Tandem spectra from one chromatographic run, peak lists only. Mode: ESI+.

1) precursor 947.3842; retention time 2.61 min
m/z  I(rel)
368.1251  100
324.1391  49
325.1411  30
580.2784  29
369.1358  19
213.1235  15
366.1412  10
160.0464  8
175.0832  7
528.1892  7
502.2861  6
407.1606  6
274.1343  6
704.3451  5
501.2810  5
297.1479  5
569.1920  5
367.1431  5
730.6271  5
544.1884  5
509.2254  5
609.2952  5

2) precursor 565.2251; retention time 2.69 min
m/z  I(rel)
134.0970  100
197.1286  35
195.1103  19
385.1585  17
223.1060  16
349.1424  16
347.1372  13
367.1463  11
175.1214  10
386.1704  10
151.1253  9
196.0743  9
135.0976  8
198.1336  8
421.1803  7
290.1020  7
117.0700  7
168.0661  7
121.0294  6
259.1424  6
97.0300  6
179.0899  6
140.0301  6
130.0884  6
260.1314  6
213.1222  6
224.1123  6
258.1100  6
286.1378  6
556.7315  6
143.0790  6
209.0854  6
221.0963  6
303.0995  6
229.0764  6
396.0951  6

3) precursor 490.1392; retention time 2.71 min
m/z  I(rel)
161.0593  100
133.0664  33
193.0864  29
162.0635  11
230.1304  9
138.0567  8
105.0732  7
200.0924  6
184.0586  6
211.1038  5
213.1274  5
144.0691  5
235.1431  5
143.1173  5
244.0725  5
149.0867  5
160.0385  5
148.0396  5
189.0833  5
240.0625  4
442.1930  4
194.0862  4
241.0584  4
167.0542  4
184.0414  4
115.0507  4
275.1715  4
162.0387  4
393.1093  4
163.0668  4
204.0938  4
103.0566  3
212.1064  3
175.1076  3
93.0748  3
195.0872  3

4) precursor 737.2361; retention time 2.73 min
m/z  I(rel)
324.1372  100
307.1109  42
279.1143  18
325.1414  16
368.1255  14
175.0851  12
174.0578  10
160.0424  10
308.1124  9
191.0834  8
209.0909  8
189.0645  7
106.0648  6
147.0878  6
326.1309  6
369.1291  5
208.0624  5
151.0869  5
261.1025  5
306.1222  3
309.1134  3
192.0651  3
130.0665  3
307.0190  3
289.1039  2
370.1218  2
176.0893  2
190.0520  2
162.0543  2

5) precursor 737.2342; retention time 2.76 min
m/z  I(rel)
324.1362  100
307.1125  50
368.1279  28
325.1408  25
174.0588  17
175.0849  17
208.0634  11
189.0677  11
106.0673  10
191.0851  10
326.1376  10
279.1139  8
163.0597  7
151.0855  7
160.0376  7
308.1052  7
370.1088  7
162.0536  7
192.0670  7
145.0483  6
369.1245  6
229.0608  6
262.1075  5
210.0899  5
306.1241  5
290.0862  4
190.0167  4
190.0477  4
138.0545  4
157.1010  4
235.0715  4
192.1162  3
245.0916  3
174.0026  3
525.0866  3
96.0851  3

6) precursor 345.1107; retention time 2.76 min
m/z  I(rel)
177.0542  100
145.0279  48
117.0334  20
178.0570  14
149.0609  11
130.0620  10
248.1284  10
110.0732  7
118.0386  7
177.0954  7
136.0733  6
89.0368  6
114.0359  6
134.0413  6
246.1035  5
163.0338  5
177.0223  5
91.0550  5
255.0837  5
112.0510  5
232.1089  5
84.1131  4
146.0281  4
86.0941  4
133.0172  4
196.0585  4
162.0577  4
166.0297  4
78.0488  4
138.0404  4
168.0541  4
221.0432  4
255.1507  4
103.0569  4
156.0154  4
129.0745  4

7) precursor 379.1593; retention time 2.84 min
m/z  I(rel)
216.0876  100
136.0697  19
217.0957  17
240.0868  14
246.0998  13
218.1029  13
242.1011  12
283.0933  12
286.0957  12
230.0987  11
202.0685  11
84.0825  10
174.0611  10
241.0934  10
106.0649  9
232.0923  9
120.0764  9
188.0699  8
172.0469  7
201.1366  7
288.0914  7
199.0736  7
202.0955  7
152.0690  7
279.1071  7
201.0669  6
190.0518  6
162.0494  6
100.0802  6
228.0866  6
260.1116  5
135.0594  5
120.0529  5
160.0777  5
185.0993  5
201.1060  5

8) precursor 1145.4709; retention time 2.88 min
m/z  I(rel)
497.2584  100
498.2672  27
660.3237  15
659.3199  13
233.1496  13
1145.4762  11
821.3711  10
822.3622  8
479.2514  8
984.4123  8
366.1377  7
204.0795  7
292.1032  7
539.2725  7
461.2444  6
938.7194  6
367.1573  5
983.4152  5
115.0371  5
499.2668  5
492.2068  5
208.0582  5
325.1401  5
824.3686  5
439.1543  4
624.3040  4
265.1172  4
591.1467  4
1022.3856  4
163.0656  4
823.3892  4
447.1787  4
407.1496  4
498.1979  4
529.1637  4
640.3289  4

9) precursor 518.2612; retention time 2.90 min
m/z  I(rel)
213.1236  100
209.0916  96
181.0970  42
210.0954  30
310.1749  29
195.1097  26
214.1276  25
116.0726  24
184.0703  13
311.1756  13
174.0562  13
126.0557  12
213.0890  12
120.0841  11
177.0492  10
235.1473  9
185.0729  8
115.0851  8
146.0582  8
182.0786  8
266.0994  7
277.1326  7
218.0737  7
276.1709  7
168.0679  7
291.0799  7
257.0905  7
320.1103  7
204.0424  6
279.0720  6
476.6527  6
130.0647  6
178.0682  6
110.0739  6
169.1429  6
306.1474  6

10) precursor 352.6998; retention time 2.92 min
m/z  I(rel)
220.1179  100
136.0621  62
159.1140  25
146.0590  15
202.1085  14
221.1228  14
175.1201  13
276.1644  8
158.0959  8
137.0634  6
259.1337  6
220.0590  4
114.0882  4
160.1149  4
187.1039  4
246.0970  4
112.0724  4
106.0689  4
140.0726  4
220.0798  4
172.0638  4
127.0726  3
184.0450  3
222.1463  3
242.1234  3
164.0484  3
160.0343  3
224.0590  3
159.0763  3
215.1366  3
192.0462  3
141.1062  3
194.0923  3
120.0792  3
160.0850  3
141.0662  3

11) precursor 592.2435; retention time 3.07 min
m/z  I(rel)
106.0656  100
192.0472  90
174.0551  59
160.0422  46
350.1132  38
164.0530  12
211.0710  12
191.0796  10
193.0526  10
333.0890  8
114.0001  8
175.0574  8
107.0665  8
218.0239  7
114.0396  7
351.1164  6
259.0901  5
177.0537  4
215.0425  3
305.1005  3
228.1320  3
165.0649  3
115.0387  3
146.0586  3
158.0802  3
161.0454  3
219.0315  3
116.0773  3
201.1230  3
200.1084  3
311.1436  2
212.0658  2
188.0314  2
216.0775  2
305.0768  2
352.1369  2

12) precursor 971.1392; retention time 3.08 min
m/z  I(rel)
622.0291  100
350.1156  77
106.0647  23
192.0462  18
351.1167  17
174.0549  16
623.0308  15
160.0425  13
333.0863  5
191.0798  5
352.1161  5
175.0571  3
107.0682  2
624.0380  2
211.0697  2

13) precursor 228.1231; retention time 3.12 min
m/z  I(rel)
183.0907  100
115.0557  26
142.0628  16
182.0822  15
184.0963  9
116.0571  9
149.1079  7
168.0604  7
169.0676  6
140.0569  5
167.0750  4
95.0574  4
130.0590  4
161.1021  3
183.0199  3
143.0757  3

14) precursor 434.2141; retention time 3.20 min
m/z  I(rel)
221.1277  100
120.0804  37
213.1240  19
176.1107  18
116.0733  17
177.0998  16
158.0951  16
375.2350  15
249.1224  14
245.1292  13
217.0851  12
86.0971  9
262.1425  9
358.2100  8
201.1259  8
188.0326  8
274.1169  8
130.0632  8
173.0607  8
317.1364  7
345.0997  7
156.0795  7
155.1130  7
126.0731  6
192.0631  6
228.1329  6
121.0873  6
203.1105  6
376.2340  6
390.2037  6
315.1473  6
211.1336  6
278.1177  6
89.0610  6
222.1302  6
177.0616  5

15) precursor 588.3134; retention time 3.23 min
m/z  I(rel)
310.1754  100
213.1214  61
195.1127  29
166.0605  28
268.0834  20
126.0555  16
214.1253  15
110.0740  15
279.1439  14
146.0602  13
311.1715  13
227.1243  11
280.1454  10
174.0521  9
251.1486  8
376.1919  7
116.0724  7
196.1110  7
339.1415  7
130.0870  7
196.0691  7
215.1396  7
167.0645  6
197.0711  6
558.0102  6
178.0927  6
216.1015  6
381.1291  6
382.2193  6
155.0362  5
245.1292  5
358.1848  5
111.0714  5
264.1735  5
136.0704  5
258.1071  5

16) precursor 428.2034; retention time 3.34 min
m/z  I(rel)
184.0738  100
104.1074  21
215.1371  18
125.0005  10
185.0758  5
186.0754  5
216.1413  5
185.1655  4
245.1374  4
110.0692  4
86.0941  3
428.2009  3
177.0543  2
151.0423  2
163.0768  2
194.0840  2
275.1109  2
189.1140  2
186.1617  2
97.0322  2

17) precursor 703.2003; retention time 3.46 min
m/z  I(rel)
162.0537  100
190.0498  82
208.0581  49
213.1214  24
334.0922  20
270.0743  18
262.0681  14
352.1089  13
207.0645  12
316.0788  10
251.0707  9
163.0598  9
360.0455  8
493.2754  8
127.0382  8
146.0585  8
407.2197  7
335.0260  7
339.1757  7
494.2854  6
376.1153  6
185.1660  6
293.1097  6
123.0644  6
268.0815  6
280.0739  6
336.0953  6
106.0251  6
222.0617  6
298.0714  6
397.1140  6
299.0795  5
383.1876  5
173.0968  5
341.1468  5
426.2469  5

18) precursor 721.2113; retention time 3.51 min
m/z  I(rel)
190.0492  100
162.0555  61
208.0583  51
352.0992  25
334.0870  14
127.0367  13
316.0855  12
177.0565  10
215.1307  10
382.1446  9
97.0315  8
372.1091  8
370.1133  8
191.0468  8
235.0648  8
253.0803  7
219.0943  7
213.0693  7
369.1314  7
582.8181  7
145.0324  7
187.1085  7
670.2831  6
264.0847  6
353.2016  6
371.2438  6
147.1149  6
164.0394  6
322.0935  6
365.1657  6
534.2250  6
151.0370  6
559.2079  6
336.1157  6
340.0843  6
121.0262  6

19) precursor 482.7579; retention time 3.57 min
m/z  I(rel)
187.1436  100
215.1370  51
209.0805  51
425.2133  15
149.0596  12
175.1179  12
181.0852  12
216.1435  7
153.0906  6
210.0883  6
184.0754  6
188.1464  6
185.0984  6
177.0562  5
213.0814  5
426.2098  5
86.1000  5
160.0379  5
292.2013  4
427.2105  4
204.0951  4
158.0912  4
205.0957  4
240.1000  3
207.0599  3
300.0796  3
116.0710  3
444.2185  3
319.1527  3
408.1897  3
163.0407  3
308.2017  3
189.1445  3
125.0646  3
322.1584  3
177.0977  3

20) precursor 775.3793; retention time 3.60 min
m/z  I(rel)
160.0425  100
350.1159  56
214.1169  26
351.1240  16
186.1242  13
327.2088  12
426.2089  11
420.2083  10
263.1345  9
427.2033  9
328.2102  9
209.0834  7
213.1253  7
191.0848  7
456.2426  7
215.1331  6
186.0968  6
773.3798  6
425.2223  5
457.2439  5
352.1071  5
190.0486  5
406.1728  5
314.1942  5
262.1179  4
455.1978  4
97.0353  4
470.2439  4
666.3601  4
409.2386  4
424.1828  4
213.0985  4
218.1344  4
305.1693  4
162.0368  4
358.2421  4

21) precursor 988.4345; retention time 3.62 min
m/z  I(rel)
639.3259  100
621.3137  70
585.2925  33
263.1374  33
640.3286  28
622.3189  25
555.2797  25
160.0434  14
470.2288  14
586.2962  13
350.1164  12
377.1897  11
359.1790  9
323.1607  9
506.2528  8
488.2423  8
524.2643  7
603.2967  7
641.3343  7
477.2646  6
471.2296  6
556.2869  5
378.1926  5
372.1025  5
440.2194  5
341.1693  5
587.3074  4
541.2695  4
264.1431  4
293.1505  4
623.3231  3
324.1651  3
191.0790  3
279.1335  3
507.2495  3
116.0713  3

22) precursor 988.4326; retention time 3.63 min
m/z  I(rel)
639.3223  100
621.3119  92
263.1368  51
585.2917  49
640.3246  45
323.1590  41
470.2289  28
622.3152  27
555.2803  23
160.0428  22
350.1162  20
586.2914  19
377.1930  14
556.2874  12
506.2512  11
477.2718  11
359.1789  10
264.1401  8
623.3115  8
603.2979  7
587.3052  7
293.1481  7
524.2651  7
641.3264  7
488.2476  6
177.0542  6
215.1366  6
440.2147  6
426.2041  6
621.2281  5
341.1687  5
331.1829  5
541.2658  5
351.1318  5
295.1585  4
297.1448  4

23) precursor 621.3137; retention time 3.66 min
m/z  I(rel)
540.0054  100
477.9936  36
558.0154  28
263.1378  27
295.1629  21
475.9940  21
393.9719  17
415.9704  15
177.0540  13
265.1566  12
331.9557  12
289.9420  11
413.9774  11
264.1432  9
120.0816  9
323.1604  8
290.9280  8
455.9881  8
541.0037  8
251.1387  7
331.1881  7
457.9862  6
116.0678  6
213.1272  6
353.9551  6
125.9916  6
478.9874  6
220.1188  6
351.9661  5
200.0930  5
204.9771  5
313.1714  5
168.0087  5
269.9351  5
352.9461  5
268.9890  4

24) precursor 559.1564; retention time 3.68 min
m/z  I(rel)
162.0555  100
190.0502  37
163.0576  21
208.0580  18
116.0725  7
213.1261  5
109.0266  5
145.0252  5
251.1352  4
132.1036  4
280.0862  4
221.1295  4
191.0599  4
208.1113  4
86.0955  4
147.0794  3
377.2803  3
146.0605  3
184.0698  3
136.0786  3
369.1779  3
127.0412  3
177.0509  3
215.1411  3
473.2230  3
270.0785  3
128.0710  3
85.0889  3
214.1338  3
225.1436  3
159.0948  3
181.0544  3
161.0982  3
223.1455  3
287.1533  3
148.0660  3

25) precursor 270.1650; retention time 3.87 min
m/z  I(rel)
147.0439  100
191.0696  55
119.0489  37
163.0759  24
155.1183  22
112.1105  21
148.0453  16
248.1272  10
135.0419  9
91.0564  8
129.1362  8
204.1028  7
192.0714  7
151.0751  6
150.0668  6
214.0687  5
160.0499  5
161.0593  5
84.0781  4
134.0728  4
177.0521  4
85.0868  3
147.0064  3
249.1294  3
132.0539  3
131.0486  3
135.0798  3
103.0535  3
133.0654  3
212.1750  3
210.0741  3
120.0786  3
171.0786  3
215.0709  3
163.0401  2
99.0815  2

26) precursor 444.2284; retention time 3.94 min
m/z  I(rel)
267.1706  100
250.1434  99
137.0591  25
251.1466  12
268.1732  10
177.0538  9
179.0701  6
271.0593  6
237.1216  5
136.0766  3
120.0807  3
138.0638  3
249.1540  3
145.0304  2
110.0705  2
178.0577  2
280.1658  2
226.1238  2
248.1397  2
250.0636  2

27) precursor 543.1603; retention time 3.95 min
m/z  I(rel)
146.0598  100
162.0545  17
174.0544  17
192.0665  10
190.0500  7
463.1788  6
208.0667  6
128.0510  5
227.1757  5
147.0541  5
109.0303  5
163.0588  4
234.1255  4
173.1353  4
127.0383  3
177.0557  3
320.2053  3
175.1167  3
317.1800  3
207.0631  3
213.0888  3
318.1055  3
123.1201  3
118.0669  3
116.0730  3
152.0734  3
243.1065  3
184.0790  3
181.0453  3
209.0699  3
286.0689  3
135.1198  2
250.1618  2
319.0990  2
193.0668  2
287.1323  2

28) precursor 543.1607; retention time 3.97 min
m/z  I(rel)
146.0594  100
174.0555  22
162.0543  19
177.0521  7
147.0641  7
192.0637  7
190.0475  6
86.0924  5
193.0782  5
155.0791  5
463.1783  5
204.1049  4
208.0678  4
129.1403  4
148.0622  4
163.0526  4
201.0656  4
242.1174  4
246.0764  4
215.1321  3
187.1087  3
214.1187  3
213.1225  3
137.0734  3
399.2421  3
149.0513  3
128.0678  3
167.0816  3
296.2019  3
171.1159  3
116.0556  3
255.1095  3
117.0617  3
123.0802  3
144.1062  3
261.1320  3

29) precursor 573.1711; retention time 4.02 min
m/z  I(rel)
162.0549  100
190.0498  44
207.0624  43
163.0625  14
175.0376  14
222.0769  11
208.0618  8
147.0463  8
177.0558  6
351.1087  6
109.0273  5
263.1302  5
213.1208  4
151.0387  4
145.0259  4
201.1177  4
145.0500  4
155.0864  4
162.0028  4
119.0513  4
187.1480  4
116.0693  4
183.1429  3
191.0531  3
173.1265  3
181.0880  3
176.0444  3
319.1517  3
91.0581  3
223.0704  3
571.2901  3
259.0544  3
444.2867  3
327.1468  3
308.1779  3
210.0905  3

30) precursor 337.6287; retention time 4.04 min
m/z  I(rel)
177.0542  100
106.0674  32
160.0450  24
189.0692  14
197.1290  14
191.0812  13
145.0294  12
147.1195  11
174.0610  10
146.0605  10
116.0734  9
97.0840  9
166.0319  9
229.1227  8
270.0551  8
161.0533  8
171.0711  8
333.0779  8
133.0658  8
184.0719  7
228.1168  7
195.0830  7
126.0312  7
323.0912  7
259.0716  7
190.7806  7
304.1305  7
114.0322  7
162.0430  7
324.1348  7
137.0967  6
178.1630  6
174.0897  6
315.0712  6
156.0858  6
192.0777  6

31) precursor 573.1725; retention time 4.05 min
m/z  I(rel)
162.0560  100
207.0670  63
190.0493  55
208.0568  29
222.0775  26
175.0357  17
163.0571  12
177.0592  11
157.0613  9
127.0405  8
231.1425  8
191.1149  8
249.1481  7
520.3144  7
245.1125  6
177.1313  6
213.1234  6
162.0277  6
106.0652  5
233.1040  5
427.2746  5
323.0120  5
173.0501  5
84.0720  5
162.0059  5
317.2289  5
160.0390  5
401.8576  5
502.3036  5
169.1037  5
200.0731  5
260.0496  5
168.0726  5
274.1873  5
165.0957  5
441.1998  5

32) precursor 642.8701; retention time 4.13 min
m/z  I(rel)
295.1384  100
212.1021  90
408.2274  57
381.2154  48
184.1083  45
409.2083  39
195.0738  32
215.1352  32
136.0740  30
313.1460  28
426.2344  26
296.1284  25
177.0548  22
187.1417  22
390.2166  20
272.1734  19
385.2570  19
277.1288  18
410.1974  17
285.1636  17
349.2359  16
417.1556  16
314.1470  15
171.1118  15
572.2675  14
199.1092  14
205.0883  13
213.1273  13
162.0541  13
274.1089  13
213.1034  12
116.0679  11
225.0767  11
385.1319  11
599.3839  11
589.3054  11

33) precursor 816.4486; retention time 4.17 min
m/z  I(rel)
331.0822  100
177.0547  61
229.1511  33
332.0846  29
507.1030  21
207.0625  15
291.0860  13
588.3112  13
230.1548  12
462.2714  12
167.0351  10
292.0869  10
268.0833  9
335.2415  9
352.1109  9
169.1357  9
178.0531  9
213.1257  8
401.1518  8
206.0401  8
190.0483  8
293.1193  8
750.3588  8
162.0529  8
560.3261  7
480.2647  7
191.0741  7
177.1211  7
256.1378  7
245.1574  7
261.1187  6
369.1129  6
140.0737  6
312.1611  6
712.2418  6
209.0783  6

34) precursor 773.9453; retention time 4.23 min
m/z  I(rel)
480.2758  100
481.2807  30
498.2870  20
462.2696  19
482.2819  9
516.2966  7
499.2951  6
463.2729  5
126.0192  5
337.2443  4
517.3065  4
263.1429  3
338.2524  3
464.2662  3
381.1137  2
500.2925  2
355.2595  2

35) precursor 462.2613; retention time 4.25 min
m/z  I(rel)
172.1321  100
120.0820  67
116.0721  42
200.1269  18
263.1393  16
86.0969  14
103.0557  10
119.0865  9
223.1502  8
157.0990  8
126.0205  6
173.1292  6
133.1032  5
201.1299  5
185.1335  5
289.1360  5
355.1972  5
169.1058  5
308.0626  4
271.0560  4
188.0723  4
323.0856  4
106.0775  4
151.1134  4
164.0807  4
177.0493  4
345.2137  4
91.0508  4
158.0787  4
253.1926  4
121.0276  4
133.0316  4
148.0595  4
127.1146  4
145.0310  4
232.1416  4

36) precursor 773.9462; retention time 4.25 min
m/z  I(rel)
480.2780  100
481.2780  25
498.2869  24
462.2673  23
337.2503  7
463.2673  7
499.2896  7
482.2798  7
516.3010  6
355.2672  5
319.2370  3
450.2690  3
208.0648  3
500.2903  2
401.1677  2

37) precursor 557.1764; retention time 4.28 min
m/z  I(rel)
146.0593  100
162.0528  26
174.0543  21
190.0508  16
126.0238  15
192.0602  12
147.0645  11
222.0797  11
536.2443  8
337.2563  8
462.2642  8
148.0021  8
177.0566  8
554.2447  7
119.0859  6
163.0557  6
204.0572  5
192.0983  5
135.1210  5
149.0986  5
121.1010  5
157.1100  4
264.1236  4
269.1920  4
393.2307  4
234.0775  4
463.2859  4
555.2538  4
537.2307  4
178.0479  4
187.0607  4
116.0639  4
117.0715  4
537.2659  4
243.1728  4
186.0480  4

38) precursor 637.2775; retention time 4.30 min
m/z  I(rel)
177.0533  100
145.0267  11
178.0561  11
462.2286  7
147.0446  6
116.0716  6
233.1576  5
355.1127  5
162.0547  4
213.1311  4
149.0619  4
339.1025  4
536.2458  3
158.1125  3
325.1064  3
338.2474  3
157.0994  3
86.0967  3
179.0726  3
295.1381  3
539.2719  3
151.0800  3
265.0980  3
341.1703  3
463.2328  3
213.1017  3
335.2312  3
247.1115  2
189.0493  2
266.1005  2
346.1454  2
408.1728  2
377.2073  2
420.2601  2
257.0930  2
292.1002  2

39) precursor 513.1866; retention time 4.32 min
m/z  I(rel)
177.0540  100
145.0279  21
462.2658  15
126.0238  12
178.0585  12
337.2532  9
208.0614  7
209.1331  7
199.1470  6
227.1414  6
211.1482  5
161.1326  5
144.0815  4
335.2412  4
353.2474  4
159.1153  4
319.2396  4
229.1594  3
223.1422  3
189.1264  3
146.0312  3
213.1604  3
169.0977  3
185.1298  3
283.0937  2
145.1000  2
234.0843  2
175.1165  2
123.1146  2
173.1322  2
293.2170  2
197.1324  2
225.1585  2
215.1396  2
183.1162  2
149.0614  2

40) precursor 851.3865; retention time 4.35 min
m/z  I(rel)
177.0541  100
265.1529  88
441.2004  46
411.1887  46
235.1429  27
442.2044  14
178.0565  13
412.1913  12
291.1346  11
266.1558  11
147.0439  9
145.0295  6
236.1466  5
248.1257  4
261.1204  3
413.1926  3
443.2025  2
292.1353  2
267.1703  2

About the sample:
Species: Mus musculus
Instrument: maXis
Preparation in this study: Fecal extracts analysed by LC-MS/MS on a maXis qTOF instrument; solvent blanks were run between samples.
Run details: material: feces; time: week 2, t=0; treatment: antibiotics (ampicillin, vancomycin, neomycin, metronidazole) and bile acid gavage; method: maXis qTOF, LC-MS/MS
Study: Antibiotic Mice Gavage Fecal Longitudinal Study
